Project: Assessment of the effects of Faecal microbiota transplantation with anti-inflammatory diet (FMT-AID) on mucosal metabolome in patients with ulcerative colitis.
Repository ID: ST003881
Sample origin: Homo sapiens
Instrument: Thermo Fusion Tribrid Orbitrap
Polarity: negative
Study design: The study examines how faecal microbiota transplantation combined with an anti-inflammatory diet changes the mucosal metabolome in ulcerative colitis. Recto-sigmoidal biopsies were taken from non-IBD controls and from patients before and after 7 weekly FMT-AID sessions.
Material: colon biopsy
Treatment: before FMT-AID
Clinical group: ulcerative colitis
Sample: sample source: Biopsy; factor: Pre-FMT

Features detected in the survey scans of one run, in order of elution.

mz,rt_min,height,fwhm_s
236.0256,8.54,9.8e3,85
205.0871,8.54,9.0e3,43
178.9573,8.54,8.0e3,44
286.0947,8.57,8.8e4,11
677.3412,8.57,4.0e4,7
289.1659,8.57,3.0e4,7
317.1509,8.57,2.2e4,14
254.0543,8.57,1.6e4,96
360.2394,8.57,1.3e4,9
289.9344,8.57,7.6e3,14
214.1449,8.60,1.2e5,7
716.3632,8.60,4.2e4,7
199.0976,8.60,4.1e4,14
185.0819,8.60,3.4e4,43
130.9284,8.60,1.0e4,11
266.0533,8.60,9.3e3,32
259.0226,8.60,7.1e3,12
642.2972,8.63,8.3e4,5
617.3673,8.63,4.6e4,5
671.3084,8.63,4.0e4,7
469.2670,8.63,3.6e4,7
154.9740,8.63,3.1e4,110
90.9946,8.63,2.8e4,12
294.9538,8.63,2.0e4,60
543.2283,8.63,1.9e4,11
155.0713,8.63,1.4e4,41
349.9068,8.63,1.1e4,91
89.0258,8.63,1.1e4,37
273.1346,8.63,9.9e3,20
90.9957,8.63,9.5e3,20
115.9230,8.63,8.4e3,11
138.9874,8.63,8.3e3,43
167.0349,8.63,7.8e3,25
161.9355,8.63,6.4e3,21
202.9971,8.66,5.5e4,112
112.9987,8.66,1.7e4,9
100.9350,8.66,1.1e4,16
187.0070,8.66,1.1e4,46
211.9181,8.66,9.6e3,37
116.9423,8.66,8.1e3,59
210.0408,8.66,7.7e3,57
134.9217,8.66,7.5e3,32
152.0352,8.69,4.4e4,34
301.1196,8.69,2.0e4,14
329.1145,8.69,1.7e4,9
241.1083,8.69,1.3e4,18
319.1665,8.69,1.1e4,20
167.0713,8.69,8.9e3,27
148.0436,8.69,7.3e3,25
203.9950,8.69,6.7e3,34
166.9941,8.69,6.7e3,28
258.1712,8.72,1.0e5,7
159.1026,8.72,9.0e4,9
140.9859,8.72,6.9e4,206
178.0509,8.72,4.5e4,16
362.2187,8.72,3.9e4,7
185.0383,8.72,2.3e4,69
244.9717,8.72,2.0e4,87
215.9218,8.72,1.6e4,62
209.0949,8.72,1.3e4,52
368.8897,8.72,1.3e4,53
239.0927,8.72,1.1e4,30
266.5379,8.72,1.1e4,62
407.2078,8.72,1.0e4,7
397.0615,8.72,9.0e3,14
526.8494,8.72,8.7e3,30
134.0610,8.72,8.4e3,11
224.9993,8.72,6.7e3,28
260.9023,8.75,1.3e4,71
453.2720,8.75,1.3e4,11
218.9723,8.75,1.2e4,50
207.0662,8.75,1.2e4,30
253.9188,8.75,1.2e4,217
320.8865,8.75,1.2e4,76
231.0276,8.75,1.1e4,57
187.0401,8.75,1.0e4,9
248.0725,8.75,9.9e3,73
112.9723,8.75,9.3e3,121
189.1132,8.75,8.1e3,14
181.0870,8.75,7.4e3,43
362.9411,8.75,7.1e3,18
71.0136,8.75,7.1e3,12
163.0400,8.78,9.6e4,80
91.0129,8.78,4.7e4,25
372.9016,8.78,3.6e4,55
322.1145,8.78,3.0e4,238
440.8891,8.78,3.0e4,52
233.0573,8.78,1.7e4,87
203.4987,8.78,1.3e4,119
130.9281,8.78,1.1e4,55
91.0551,8.78,1.1e4,57
183.0298,8.78,1.0e4,121
248.0777,8.78,9.9e3,116
436.8774,8.78,9.6e3,34
251.1290,8.78,8.0e3,14
115.9342,8.78,7.6e3,32
246.9365,8.78,7.5e3,41
174.9814,8.78,6.9e3,16
193.9918,8.78,6.4e3,11
508.8765,8.81,2.0e4,50
